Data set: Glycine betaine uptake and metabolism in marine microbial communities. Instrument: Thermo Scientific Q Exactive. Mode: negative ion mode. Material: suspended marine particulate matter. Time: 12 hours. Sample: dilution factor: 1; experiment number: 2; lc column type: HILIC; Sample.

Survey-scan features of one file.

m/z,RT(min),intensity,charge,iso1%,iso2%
159.0667,0.93,6.8e5,-,-,-
150.0663,0.93,5.7e5,-,-,-
122.0348,0.93,4.9e5,-,-,-
175.0618,0.93,4.4e5,-,-,-
210.0782,0.93,3.1e5,-,-,-
200.0935,0.93,2.0e5,-,-,-
111.0188,0.93,1.8e5,-,-,-
165.0774,0.93,1.8e5,-,-,-
244.8746,0.96,1.2e5,-,-,-
213.0727,0.99,1.8e5,-,-,-
60.9669,1.01,8.3e5,-,-,-
60.9781,1.01,2.1e5,-,-,-
60.9568,1.03,3.3e5,-,-,-
227.9833,1.03,2.0e5,-,-,-
133.0509,1.04,1.1e6,-,-,-
105.0446,1.04,1.0e6,-,-,-
157.0511,1.04,9.6e5,-,-,-
148.0507,1.04,9.0e5,-,-,-
118.0400,1.04,8.9e5,-,-,-
159.0667,1.04,8.7e5,-,-,-
186.0778,1.04,7.9e5,-,-,-
163.0616,1.04,7.7e5,-,-,-
136.0505,1.04,6.3e5,-,-,-
147.0666,1.04,6.3e5,-,-,-
150.0663,1.04,6.1e5,-,-,-
134.0349,1.04,6.0e5,-,-,-
177.0773,1.04,4.7e5,-,-,-
146.0714,1.04,4.7e5,-,-,-
175.0618,1.04,3.9e5,-,-,-
239.1059,1.04,1.4e5,-,-,-
89.0231,1.07,1.3e5,-,-,-
84.0078,1.09,2.7e5,-,-,-
87.0187,1.09,1.2e5,-,-,-
145.0509,1.11,1.1e6,-,-,-
92.0242,1.11,1.0e6,-,-,-
121.0508,1.11,7.8e5,-,-,-
134.0349,1.11,5.7e5,-,-,-
138.0662,1.11,3.0e5,-,-,-
88.0028,1.11,1.6e5,-,-,-
128.0341,1.11,1.1e5,-,-,-
188.9389,1.12,1.2e5,-,-,-
61.0025,1.14,3.3e5,-,-,-
95.9789,1.14,1.8e5,-,-,-
60.8695,1.15,6.5e5,-,-,-
123.9009,1.17,9.2e4,-,-,-
112.9843,1.17,8.3e4,-,-,-
61.0097,1.19,1.4e5,-,-,-
122.9664,1.19,1.2e5,-,-,-
61.0367,1.20,1.7e5,-,-,-
560.8756,1.22,2.2e5,-,-,-
227.9774,1.23,2.3e5,-,-,-
311.1687,1.23,2.0e5,-,-,-
239.1126,1.23,1.1e5,-,-,-
227.9731,1.25,2.0e5,-,-,-
239.1399,1.25,1.3e5,-,-,-
133.0508,1.27,1.1e6,-,-,-
120.0556,1.27,1.1e6,-,-,-
136.0505,1.27,1.1e6,-,-,-
121.0508,1.27,1.1e6,-,-,-
163.0616,1.27,1.0e6,-,-,-
82.0286,1.27,1.0e6,-,-,-
123.0552,1.27,9.9e5,-,-,-
105.0446,1.27,9.7e5,-,-,-
134.0349,1.27,8.7e5,-,-,-
148.0506,1.27,8.7e5,-,-,-
147.0666,1.27,8.6e5,-,-,-
111.0552,1.27,8.6e5,-,-,-
130.0399,1.27,8.5e5,-,-,-
131.0352,1.27,8.5e5,-,-,-
150.0663,1.27,8.5e5,-,-,-
81.0445,1.27,8.1e5,-,-,-
186.0778,1.27,8.1e5,-,-,-
99.0188,1.27,7.9e5,-,-,-
122.0348,1.27,7.6e5,-,-,-
157.0510,1.27,7.5e5,-,-,-
171.0667,1.27,7.5e5,-,-,-
118.0399,1.27,7.1e5,-,-,-
110.0348,1.27,7.0e5,-,-,-
159.0666,1.27,7.0e5,-,-,-
124.0505,1.27,6.2e5,-,-,-
95.0239,1.27,5.7e5,-,-,-
198.0780,1.27,4.5e5,-,-,-
162.0664,1.27,4.3e5,-,-,-
149.0458,1.27,4.0e5,-,-,-
108.0554,1.27,4.0e5,-,-,-
172.0621,1.27,4.0e5,-,-,-
146.0713,1.27,3.6e5,-,-,-
190.0727,1.27,2.7e5,-,-,-
160.0508,1.27,2.3e5,-,-,-
185.0825,1.27,2.2e5,-,-,-
227.2014,1.27,1.4e5,-,-,-
72.9919,1.27,1.2e5,-,-,-
117.0909,1.30,1.3e5,-,-,-
87.0188,1.33,1.2e5,-,-,-
120.0556,1.34,9.9e5,-,-,-
175.0618,1.34,4.3e5,-,-,-
119.0603,1.34,2.9e5,-,-,-
89.0133,1.34,2.1e5,-,-,-
183.0668,1.34,1.9e5,-,-,-
133.0509,1.36,7.8e5,-,-,-
107.0432,1.36,6.8e5,-,-,-
60.8694,1.38,6.6e5,-,-,-
61.0173,1.38,5.9e5,-,-,-
90.0085,1.38,4.8e5,-,-,-
96.0555,1.38,3.3e5,-,-,-
123.0665,1.38,2.9e5,-,-,-
109.0508,1.38,1.9e5,-,-,-
187.0617,1.38,1.6e5,-,-,-
61.0166,1.39,9.7e5,-,-,-
158.0073,1.39,5.1e5,-,-,-
154.0864,1.39,1.9e5,-,-,-
96.0079,1.39,1.6e5,-,-,-
141.0003,1.39,1.6e5,-,-,-
173.0824,1.41,3.2e5,-,-,-
108.0191,1.41,3.2e5,-,-,-
93.0082,1.41,2.5e5,-,-,-
202.0728,1.41,2.2e5,-,-,-
188.0929,1.41,1.8e5,-,-,-
173.0459,1.41,1.7e5,-,-,-
205.1592,1.42,2.4e5,-,-,-
227.2013,1.42,1.3e5,-,-,-
111.0188,1.44,1.8e5,-,-,-
239.1125,1.45,8.6e4,-,-,-
121.0396,1.47,2.5e5,-,-,-
110.0429,1.47,1.3e5,-,-,-
115.0389,1.49,1.2e5,-,-,-
215.0738,1.50,2.7e5,-,-,-
80.0105,1.50,1.8e5,-,-,-
325.1845,1.50,1.3e5,-,-,-
128.0090,1.50,9.9e4,-,-,-
61.0271,1.52,3.0e5,-,-,-
60.9572,1.52,2.4e5,-,-,-
122.9664,1.52,1.5e5,-,-,-
171.0668,1.53,9.6e5,-,-,-
130.0400,1.53,7.9e5,-,-,-
131.0352,1.53,6.4e5,-,-,-
92.0494,1.55,1.7e5,-,-,-
61.0269,1.58,3.0e5,-,-,-
61.9979,1.58,2.9e5,-,-,-
61.0078,1.58,1.9e5,-,-,-
137.9395,1.58,1.6e5,-,-,-
146.0238,1.58,1.1e5,-,-,-
87.0188,1.60,1.5e5,-,-,-
162.9591,1.61,2.5e5,-,-,-
60.9754,1.61,2.1e5,-,-,-
228.9316,1.63,1.8e5,-,-,-
311.1689,1.64,1.3e5,-,-,-
317.1394,1.68,6.6e5,-,-,-
65.9972,1.68,3.5e5,-,-,-
239.1060,1.68,1.8e5,-,-,-
188.9388,1.69,1.6e5,-,-,-
243.0697,1.71,2.9e5,-,-,-
74.0234,1.71,1.6e5,-,-,-
147.0666,1.72,5.9e5,-,-,-
60.9774,1.72,2.3e5,-,-,-
225.0620,1.72,1.7e5,-,-,-
115.0025,1.72,9.3e4,-,-,-
130.0400,1.74,1.0e6,-,-,-
157.0511,1.74,7.8e5,-,-,-
90.0085,1.74,4.8e5,-,-,-
213.0888,1.74,2.8e5,-,-,-
200.0936,1.74,2.2e5,-,-,-
227.9896,1.74,1.3e5,-,-,-
154.0864,1.74,1.3e5,-,-,-
209.0670,1.75,6.2e5,-,-,-
61.0269,1.75,3.3e5,-,-,-
285.1168,1.77,2.4e5,-,-,-
249.1529,1.77,1.2e5,-,-,-
171.0668,1.79,9.9e5,-,-,-
121.0508,1.79,9.8e5,-,-,-
133.0509,1.79,9.5e5,-,-,-
131.0353,1.79,8.4e5,-,-,-
118.0399,1.79,7.3e5,-,-,-
163.0616,1.79,7.0e5,-,-,-
146.0714,1.79,4.2e5,-,-,-
189.0775,1.79,4.1e5,-,-,-
202.0730,1.79,3.9e5,-,-,-
144.0557,1.79,3.8e5,-,-,-
162.0776,1.79,3.1e5,-,-,-
135.0666,1.79,3.0e5,-,-,-
185.0825,1.79,2.5e5,-,-,-
239.1287,1.79,2.3e5,-,-,-
251.0956,1.79,2.2e5,-,-,-
160.0508,1.79,2.0e5,-,-,-
203.0931,1.79,1.9e5,-,-,-
227.2013,1.79,1.8e5,-,-,-
146.0350,1.79,1.7e5,-,-,-
164.0821,1.79,1.4e5,-,-,-
82.9598,1.79,9.5e4,-,-,-
60.8695,1.80,5.6e5,-,-,-
239.1127,1.80,1.0e5,-,-,-
247.1702,1.82,3.2e5,-,-,-
229.1442,1.82,2.7e5,-,-,-
371.0775,1.82,2.1e5,-,-,-
323.2229,1.82,1.5e5,-,-,-
118.9914,1.83,9.5e5,-,-,-
309.1711,1.83,1.8e5,-,-,-
293.1759,1.85,1.1e6,1,24,-
107.0432,1.85,8.4e5,-,-,-
66.0085,1.85,7.2e5,-,-,-
